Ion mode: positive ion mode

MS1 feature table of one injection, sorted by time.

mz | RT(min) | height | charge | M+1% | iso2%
463.189 | 6.26 | 2.6e1 | - | - | -
142.987 | 6.26 | 2.5e1 | - | - | -
489.142 | 6.26 | 2.3e1 | - | - | -
360.098 | 6.26 | 1.7e1 | - | - | -
108.515 | 6.26 | 1.6e1 | - | - | -
637.136 | 6.26 | 1.6e1 | - | - | -
323.115 | 6.27 | 2.8e1 | - | - | -
192.145 | 6.27 | 2.1e1 | - | - | -
677.252 | 6.29 | 3.4e1 | - | - | -
241.883 | 6.29 | 2.0e1 | - | - | -
133.975 | 6.31 | 4.6e1 | - | - | -
109.024 | 6.33 | 9.1e0 | - | - | -
300.060 | 6.34 | 5.1e1 | - | - | -
390.979 | 6.34 | 4.5e1 | - | - | -
454.194 | 6.34 | 4.3e1 | - | - | -
709.271 | 6.34 | 4.2e1 | - | - | -
124.959 | 6.34 | 1.6e1 | - | - | -
159.969 | 6.34 | 1.4e1 | - | - | -
149.936 | 6.34 | 1.2e1 | - | - | -
331.129 | 6.36 | 3.0e1 | - | - | -
615.112 | 6.36 | 2.9e1 | - | - | -
127.039 | 6.36 | 2.2e1 | - | - | -
317.053 | 6.38 | 4.2e1 | - | - | -
727.278 | 6.38 | 3.9e1 | - | - | -
133.972 | 6.38 | 2.9e1 | - | - | -
603.125 | 6.39 | 5.8e1 | - | - | -
390.035 | 6.39 | 5.1e1 | - | - | -
681.266 | 6.39 | 4.8e1 | - | - | -
669.093 | 6.39 | 4.1e1 | - | - | -
567.187 | 6.39 | 3.4e1 | - | - | -
549.206 | 6.39 | 2.8e1 | - | - | -
483.211 | 6.39 | 1.8e1 | - | - | -
149.130 | 6.39 | 1.6e1 | - | - | -
193.152 | 6.39 | 1.5e1 | - | - | -
633.142 | 6.41 | 5.4e1 | - | - | -
509.205 | 6.41 | 5.2e1 | - | - | -
649.276 | 6.41 | 4.9e1 | - | - | -
634.146 | 6.41 | 4.7e1 | - | - | -
322.053 | 6.41 | 4.1e1 | - | - | -
1175.484 | 6.41 | 3.9e1 | - | - | -
137.095 | 6.41 | 3.9e1 | - | - | -
635.259 | 6.41 | 3.9e1 | - | - | -
363.106 | 6.41 | 3.7e1 | - | - | -
482.197 | 6.41 | 3.5e1 | - | - | -
732.173 | 6.41 | 2.9e1 | - | - | -
620.272 | 6.41 | 2.3e1 | - | - | -
1088.395 | 6.43 | 2.1e1 | - | - | -
751.261 | 6.43 | 1.8e1 | - | - | -
638.278 | 6.44 | 4.0e1 | - | - | -
808.307 | 6.44 | 2.4e1 | - | - | -
636.136 | 6.44 | 2.1e1 | - | - | -
748.266 | 6.44 | 1.7e1 | - | - | -
390.985 | 6.46 | 5.0e1 | - | - | -
182.965 | 6.48 | 3.1e1 | - | - | -
119.958 | 6.48 | 2.4e1 | - | - | -
153.127 | 6.48 | 1.4e1 | - | - | -
142.990 | 6.50 | 3.2e1 | - | - | -
243.886 | 6.50 | 2.3e1 | - | - | -
108.963 | 6.50 | 2.2e1 | - | - | -
423.198 | 6.50 | 2.1e1 | - | - | -
116.966 | 6.50 | 1.4e1 | - | - | -
260.885 | 6.51 | 1.4e1 | - | - | -
140.995 | 6.53 | 5.3e1 | - | - | -
154.965 | 6.53 | 3.7e1 | - | - | -
114.971 | 6.53 | 3.2e1 | - | - | -
612.115 | 6.53 | 3.0e1 | - | - | -
243.882 | 6.53 | 2.2e1 | - | - | -
133.976 | 6.56 | 5.1e1 | - | - | -
189.925 | 6.56 | 1.4e1 | - | - | -
662.253 | 6.58 | 3.3e1 | - | - | -
159.962 | 6.58 | 1.9e1 | - | - | -
124.956 | 6.58 | 1.5e1 | - | - | -
108.515 | 6.58 | 1.1e1 | - | - | -
145.927 | 6.60 | 2.4e1 | - | - | -
343.131 | 6.60 | 2.0e1 | - | - | -
181.927 | 6.60 | 1.9e1 | - | - | -
301.849 | 6.60 | 1.2e1 | - | - | -
153.957 | 6.60 | 1.2e1 | - | - | -
101.507 | 6.61 | 5.7e1 | - | - | -
295.871 | 6.61 | 1.0e1 | - | - | -
601.258 | 6.63 | 4.0e1 | - | - | -
182.960 | 6.63 | 3.8e1 | - | - | -
601.121 | 6.63 | 1.9e1 | - | - | -
675.324 | 6.63 | 1.3e1 | - | - | -
130.966 | 6.65 | 4.2e1 | - | - | -
189.091 | 6.65 | 3.8e1 | - | - | -
431.062 | 6.65 | 3.5e1 | - | - | -
737.163 | 6.65 | 2.9e1 | - | - | -
191.102 | 6.65 | 1.5e1 | - | - | -
223.065 | 6.65 | 1.1e1 | - | - | -
790.299 | 6.65 | 1.0e1 | - | - | -
401.040 | 6.67 | 5.0e1 | - | - | -
394.034 | 6.67 | 2.9e1 | - | - | -
147.944 | 6.67 | 2.8e1 | - | - | -
297.081 | 6.67 | 2.6e1 | - | - | -
133.101 | 6.67 | 2.3e1 | - | - | -
746.252 | 6.67 | 2.0e1 | - | - | -
546.213 | 6.67 | 1.9e1 | - | - | -
680.286 | 6.67 | 1.3e1 | - | - | -
317.051 | 6.67 | 1.2e1 | - | - | -
109.026 | 6.67 | 6.1e0 | - | - | -
187.923 | 6.68 | 2.8e1 | - | - | -
734.150 | 6.68 | 2.4e1 | - | - | -
665.258 | 6.68 | 2.1e1 | - | - | -
396.039 | 6.68 | 1.9e1 | - | - | -
325.126 | 6.68 | 1.8e1 | - | - | -
117.932 | 6.68 | 1.7e1 | - | - | -
281.048 | 6.68 | 1.6e1 | - | - | -
600.132 | 6.68 | 1.4e1 | - | - | -
118.958 | 6.70 | 1.2e1 | - | - | -
112.016 | 6.72 | 4.5e1 | - | - | -
182.963 | 6.72 | 3.4e1 | - | - | -
185.986 | 6.72 | 2.8e1 | - | - | -
632.283 | 6.72 | 2.2e1 | - | - | -
410.992 | 6.72 | 1.6e1 | - | - | -
560.216 | 6.72 | 1.4e1 | - | - | -
149.025 | 6.72 | 9.1e0 | - | - | -
110.975 | 6.73 | 1.6e1 | - | - | -
317.047 | 6.73 | 1.6e1 | - | - | -
158.006 | 6.73 | 1.3e1 | - | - | -
748.245 | 6.73 | 1.1e1 | - | - | -
301.865 | 6.73 | 1.1e1 | - | - | -
633.273 | 6.75 | 3.3e1 | - | - | -
181.124 | 6.75 | 3.0e1 | - | - | -
638.221 | 6.75 | 1.3e1 | - | - | -
125.965 | 6.77 | 4.5e1 | - | - | -
185.925 | 6.77 | 2.1e1 | - | - | -
749.248 | 6.77 | 1.8e1 | - | - | -
299.872 | 6.77 | 9.1e0 | - | - | -
382.844 | 6.77 | 5.1e0 | - | - | -
243.885 | 6.78 | 2.9e1 | - | - | -
603.273 | 6.78 | 1.9e1 | - | - | -
156.968 | 6.78 | 1.8e1 | - | - | -
303.871 | 6.78 | 1.1e1 | - | - | -
130.969 | 6.80 | 3.4e1 | - | - | -
185.922 | 6.80 | 2.5e1 | - | - | -
119.956 | 6.80 | 1.8e1 | - | - | -
267.894 | 6.80 | 1.8e1 | - | - | -
111.969 | 6.80 | 1.4e1 | - | - | -
101.069 | 6.80 | 1.2e1 | - | - | -
108.963 | 6.82 | 2.9e1 | - | - | -
153.961 | 6.82 | 2.2e1 | - | - | -
100.847 | 6.82 | 9.1e0 | - | - | -
681.272 | 6.84 | 3.1e1 | - | - | -
241.886 | 6.84 | 2.3e1 | - | - | -
304.858 | 6.84 | 1.7e1 | - | - | -
124.959 | 6.85 | 1.8e1 | - | - | -
112.517 | 6.85 | 1.4e1 | - | - | -
281.056 | 6.85 | 1.4e1 | - | - | -
313.900 | 6.85 | 1.0e1 | - | - | -
147.957 | 6.85 | 1.0e1 | - | - | -
272.870 | 6.85 | 8.1e0 | - | - | -
155.001 | 6.87 | 2.4e1 | - | - | -
108.517 | 6.87 | 1.5e1 | - | - | -
636.259 | 6.87 | 1.4e1 | - | - | -
128.952 | 6.89 | 3.6e1 | - | - | -
391.282 | 6.89 | 1.6e1 | - | - | -
102.011 | 6.89 | 1.0e1 | - | - | -
100.958 | 6.90 | 3.0e1 | - | - | -
287.136 | 6.90 | 2.2e1 | - | - | -
667.277 | 6.90 | 1.8e1 | - | - | -
102.505 | 6.90 | 1.8e1 | - | - | -
181.926 | 6.90 | 1.7e1 | - | - | -
725.252 | 6.90 | 1.7e1 | - | - | -
335.059 | 6.90 | 1.3e1 | - | - | -
693.268 | 6.94 | 3.6e1 | - | - | -
661.273 | 6.94 | 2.6e1 | - | - | -
185.925 | 6.94 | 2.1e1 | - | - | -
108.515 | 6.94 | 1.9e1 | - | - | -
677.276 | 6.95 | 1.8e1 | - | - | -
116.972 | 6.95 | 1.3e1 | - | - | -
116.962 | 6.97 | 1.6e1 | - | - | -
643.093 | 6.99 | 1.3e1 | - | - | -
281.052 | 6.99 | 1.2e1 | - | - | -
147.931 | 7.01 | 2.1e1 | - | - | -
189.925 | 7.01 | 1.4e1 | - | - | -
291.885 | 7.01 | 9.1e0 | - | - | -
102.950 | 7.02 | 1.5e1 | - | - | -
691.257 | 7.04 | 4.1e1 | - | - | -
114.964 | 7.04 | 3.5e1 | - | - | -
184.925 | 7.04 | 2.4e1 | - | - | -
178.991 | 7.06 | 2.8e1 | - | - | -
709.289 | 7.06 | 1.9e1 | - | - | -
109.024 | 7.06 | 4.7e0 | - | - | -
241.885 | 7.09 | 2.5e1 | - | - | -
100.088 | 7.09 | 8.9e0 | - | - | -
883.384 | 7.11 | 2.0e1 | - | - | -
245.881 | 7.11 | 1.7e1 | - | - | -
130.966 | 7.12 | 4.0e1 | - | - | -
112.957 | 7.12 | 3.6e1 | - | - | -
142.991 | 7.12 | 2.8e1 | - | - | -
497.183 | 7.12 | 2.5e1 | - | - | -
135.973 | 7.12 | 2.1e1 | - | - | -
140.995 | 7.14 | 5.1e1 | - | - | -
109.969 | 7.14 | 2.2e1 | - | - | -
122.061 | 7.14 | 1.0e1 | - | - | -
425.053 | 7.18 | 4.3e1 | - | - | -
579.159 | 7.18 | 2.3e1 | - | - | -
424.060 | 7.18 | 1.7e1 | - | - | -
103.962 | 7.18 | 1.2e1 | - | - | -
603.281 | 7.19 | 3.8e1 | - | - | -
882.382 | 7.19 | 3.1e1 | - | - | -
147.940 | 7.19 | 2.7e1 | - | - | -
116.969 | 7.19 | 1.5e1 | - | - | -
149.935 | 7.21 | 1.5e1 | - | - | -
498.200 | 7.21 | 1.2e1 | - | - | -
223.989 | 7.21 | 1.2e1 | - | - | -
239.885 | 7.21 | 1.1e1 | - | - | -
182.967 | 7.23 | 2.7e1 | - | - | -
163.037 | 7.23 | 1.7e1 | - | - | -
110.973 | 7.23 | 1.2e1 | - | - | -
233.118 | 7.24 | 2.7e1 | - | - | -
252.856 | 7.24 | 7.7e0 | - | - | -
367.142 | 7.26 | 9.1e0 | - | - | -
587.229 | 7.26 | 7.1e0 | - | - | -
181.923 | 7.28 | 2.1e1 | - | - | -
236.935 | 7.28 | 1.3e1 | - | - | -
195.914 | 7.28 | 1.1e1 | - | - | -
243.886 | 7.29 | 2.8e1 | - | - | -
102.014 | 7.29 | 7.1e0 | - | - | -
675.278 | 7.29 | 7.1e0 | - | - | -
100.091 | 7.29 | 7.0e0 | - | - | -
304.846 | 7.31 | 1.9e1 | - | - | -
259.854 | 7.31 | 1.3e1 | - | - | -
313.902 | 7.31 | 1.2e1 | - | - | -
183.963 | 7.31 | 1.2e1 | - | - | -
184.921 | 7.33 | 2.2e1 | - | - | -
124.961 | 7.33 | 1.8e1 | - | - | -
579.157 | 7.33 | 1.5e1 | - | - | -
153.129 | 7.33 | 1.4e1 | - | - | -
335.060 | 7.33 | 1.3e1 | - | - | -
112.016 | 7.35 | 5.5e1 | - | - | -
139.988 | 7.35 | 5.2e1 | - | - | -
111.521 | 7.35 | 1.5e1 | - | - | -
211.432 | 7.35 | 1.2e1 | - | - | -
102.093 | 7.35 | 9.1e0 | - | - | -
882.390 | 7.36 | 1.8e1 | - | - | -
572.167 | 7.36 | 1.0e1 | - | - | -
391.280 | 7.36 | 1.0e1 | - | - | -
171.151 | 7.36 | 8.1e0 | - | - | -
127.965 | 7.36 | 7.1e0 | - | - | -
146.956 | 7.36 | 6.1e0 | - | - | -
109.025 | 7.36 | 5.1e0 | - | - | -
119.958 | 7.38 | 2.6e1 | - | - | -
111.968 | 7.38 | 1.1e1 | - | - | -
124.957 | 7.40 | 1.8e1 | - | - | -
153.960 | 7.40 | 1.6e1 | - | - | -
156.965 | 7.40 | 1.6e1 | - | - | -
109.515 | 7.40 | 9.1e0 | - | - | -
475.123 | 7.40 | 7.1e0 | - | - | -
147.947 | 7.41 | 1.8e1 | - | - | -
185.920 | 7.41 | 1.7e1 | - | - | -
155.969 | 7.41 | 1.1e1 | - | - | -
308.088 | 7.41 | 9.1e0 | - | - | -
392.045 | 7.41 | 7.2e0 | - | - | -
185.925 | 7.43 | 2.8e1 | - | - | -
189.928 | 7.43 | 1.8e1 | - | - | -
116.967 | 7.43 | 1.6e1 | - | - | -
231.047 | 7.43 | 1.2e1 | - | - | -
114.968 | 7.45 | 3.7e1 | - | - | -
408.989 | 7.45 | 1.6e1 | - | - | -
297.082 | 7.46 | 2.2e1 | - | - | -
149.931 | 7.46 | 1.4e1 | - | - | -
127.036 | 7.46 | 1.2e1 | - | - | -
161.970 | 7.46 | 8.1e0 | - | - | -
144.975 | 7.48 | 1.5e1 | - | - | -
259.849 | 7.48 | 6.1e0 | - | - | -
242.896 | 7.50 | 1.1e1 | - | - | -
272.873 | 7.50 | 1.0e1 | - | - | -
765.275 | 7.50 | 9.1e0 | - | - | -
391.289 | 7.50 | 8.9e0 | - | - | -
112.016 | 7.52 | 5.0e1 | - | - | -
112.959 | 7.52 | 4.7e1 | - | - | -
111.520 | 7.52 | 1.4e1 | - | - | -
149.025 | 7.52 | 1.4e1 | - | - | -
102.011 | 7.52 | 1.2e1 | - | - | -
293.879 | 7.52 | 8.1e0 | - | - | -
653.261 | 7.52 | 6.7e0 | - | - | -
330.819 | 7.52 | 6.1e0 | - | - | -
661.253 | 7.53 | 3.8e1 | - | - | -
675.271 | 7.53 | 3.0e1 | - | - | -
100.958 | 7.53 | 2.4e1 | - | - | -
108.907 | 7.53 | 6.1e0 | - | - | -
126.967 | 7.55 | 1.9e1 | - | - | -
496.197 | 7.55 | 1.6e1 | - | - | -
118.957 | 7.55 | 1.4e1 | - | - | -
366.803 | 7.55 | 4.1e0 | - | - | -
243.882 | 7.57 | 3.2e1 | - | - | -
236.943 | 7.57 | 1.0e1 | - | - | -
563.220 | 7.57 | 7.8e0 | - | - | -
181.923 | 7.58 | 1.5e1 | - | - | -
142.992 | 7.60 | 2.9e1 | - | - | -
259.859 | 7.60 | 1.2e1 | - | - | -
635.252 | 7.60 | 7.5e0 | - | - | -
258.847 | 7.60 | 6.1e0 | - | - | -
124.959 | 7.62 | 2.2e1 | - | - | -
298.866 | 7.62 | 1.4e1 | - | - | -
108.517 | 7.62 | 1.2e1 | - | - | -
147.956 | 7.62 | 1.2e1 | - | - | -
156.975 | 7.63 | 2.4e1 | - | - | -
158.007 | 7.63 | 1.2e1 | - | - | -
202.423 | 7.63 | 6.1e0 | - | - | -
278.897 | 7.65 | 5.1e0 | - | - | -
187.925 | 7.67 | 4.0e1 | - | - | -
302.858 | 7.67 | 1.6e1 | - | - | -
179.073 | 7.67 | 4.1e0 | - | - | -
572.248 | 7.69 | 5.1e1 | - | - | -
308.080 | 7.69 | 9.1e0 | - | - | -
103.966 | 7.69 | 8.8e0 | - | - | -
146.957 | 7.69 | 8.1e0 | - | - | -
102.950 | 7.69 | 7.7e0 | - | - | -
308.886 | 7.69 | 7.1e0 | - | - | -
241.881 | 7.70 | 3.1e1 | - | - | -
153.959 | 7.70 | 1.4e1 | - | - | -
211.428 | 7.70 | 1.3e1 | - | - | -
260.883 | 7.70 | 1.1e1 | - | - | -
391.272 | 7.70 | 1.1e1 | - | - | -
411.242 | 7.70 | 4.1e0 | - | - | -
178.991 | 7.72 | 2.3e1 | - | - | -
165.983 | 7.72 | 1.0e1 | - | - | -
154.966 | 7.74 | 4.6e1 | - | - | -
139.988 | 7.74 | 4.4e1 | - | - | -
103.963 | 7.74 | 1.4e1 | - | - | -
236.940 | 7.74 | 1.2e1 | - | - | -
109.512 | 7.74 | 8.1e0 | - | - | -
128.953 | 7.75 | 3.7e1 | - | - | -
480.668 | 7.77 | 7.1e0 | - | - | -
126.964 | 7.79 | 1.7e1 | - | - | -
296.889 | 7.79 | 9.1e0 | - | - | -
297.858 | 7.79 | 7.1e0 | - | - | -
223.057 | 7.79 | 6.1e0 | - | - | -
244.889 | 7.80 | 1.1e1 | - | - | -
559.125 | 7.82 | 2.4e1 | - | - | -
149.022 | 7.82 | 1.0e1 | - | - | -
112.961 | 7.84 | 3.6e1 | - | - | -
135.971 | 7.84 | 2.5e1 | - | - | -
147.944 | 7.84 | 2.0e1 | - | - | -
300.858 | 7.84 | 1.8e1 | - | - | -
317.043 | 7.86 | 1.9e1 | - | - | -
127.039 | 7.86 | 1.4e1 | - | - | -
110.954 | 7.86 | 1.0e1 | - | - | -
185.984 | 7.87 | 2.3e1 | - | - | -
301.852 | 7.89 | 1.9e1 | - | - | -
649.240 | 7.89 | 1.7e1 | - | - | -
149.938 | 7.89 | 1.4e1 | - | - | -
100.246 | 7.89 | 7.8e0 | - | - | -
114.967 | 7.91 | 3.8e1 | - | - | -
108.514 | 7.91 | 1.2e1 | - | - | -
156.964 | 7.91 | 1.1e1 | - | - | -
241.881 | 7.92 | 3.5e1 | - | - | -
559.137 | 7.92 | 2.0e1 | - | - | -
306.882 | 7.92 | 1.7e1 | - | - | -
564.139 | 7.92 | 1.5e1 | - | - | -
244.887 | 7.92 | 1.4e1 | - | - | -
183.924 | 7.92 | 1.4e1 | - | - | -
272.879 | 7.92 | 1.1e1 | - | - | -
239.895 | 7.92 | 8.1e0 | - | - | -
215.888 | 7.92 | 6.1e0 | - | - | -
562.140 | 7.94 | 3.1e1 | - | - | -
119.959 | 7.94 | 2.0e1 | - | - | -
185.987 | 7.94 | 1.8e1 | - | - | -
291.812 | 7.94 | 5.1e0 | - | - | -
482.219 | 7.96 | 4.0e1 | 1 | 41 | -
303.871 | 7.96 | 1.8e1 | - | - | -
130.967 | 7.97 | 3.7e1 | - | - | -
231.047 | 7.97 | 2.5e1 | - | - | -
158.002 | 7.99 | 1.4e1 | - | - | -
144.964 | 7.99 | 1.0e1 | - | - | -
188.974 | 7.99 | 8.1e0 | - | - | -
112.017 | 8.01 | 4.1e1 | - | - | -
185.926 | 8.01 | 2.9e1 | - | - | -
181.927 | 8.01 | 2.3e1 | - | - | -
211.430 | 8.01 | 1.0e1 | - | - | -
112.518 | 8.01 | 6.1e0 | - | - | -
153.961 | 8.03 | 1.8e1 | - | - | -
406.993 | 8.04 | 2.2e1 | - | - | -
213.037 | 8.04 | 1.6e1 | - | - | -
171.149 | 8.04 | 1.4e1 | - | - | -
111.973 | 8.04 | 1.2e1 | - | - | -
111.521 | 8.04 | 1.2e1 | - | - | -
483.234 | 8.06 | 2.7e1 | - | - | -
185.990 | 8.06 | 2.2e1 | - | - | -
317.049 | 8.08 | 5.8e1 | - | - | -
297.082 | 8.08 | 2.1e1 | - | - | -
153.124 | 8.08 | 1.1e1 | - | - | -
211.427 | 8.09 | 9.1e0 | - | - | -
189.929 | 8.11 | 2.0e1 | - | - | -
142.960 | 8.11 | 1.9e1 | - | - | -
281.046 | 8.11 | 1.4e1 | - | - | -
281.847 | 8.11 | 4.1e0 | - | - | -
110.974 | 8.13 | 1.9e1 | - | - | -
126.971 | 8.13 | 1.2e1 | - | - | -
139.987 | 8.14 | 5.1e1 | - | - | -
267.900 | 8.14 | 1.4e1 | - | - | -
108.963 | 8.16 | 2.6e1 | - | - | -
135.971 | 8.16 | 2.4e1 | - | - | -
376.086 | 8.16 | 1.9e1 | - | - | -
559.146 | 8.16 | 1.6e1 | - | - | -
412.981 | 8.16 | 8.1e0 | - | - | -
174.958 | 8.16 | 7.1e0 | - | - | -
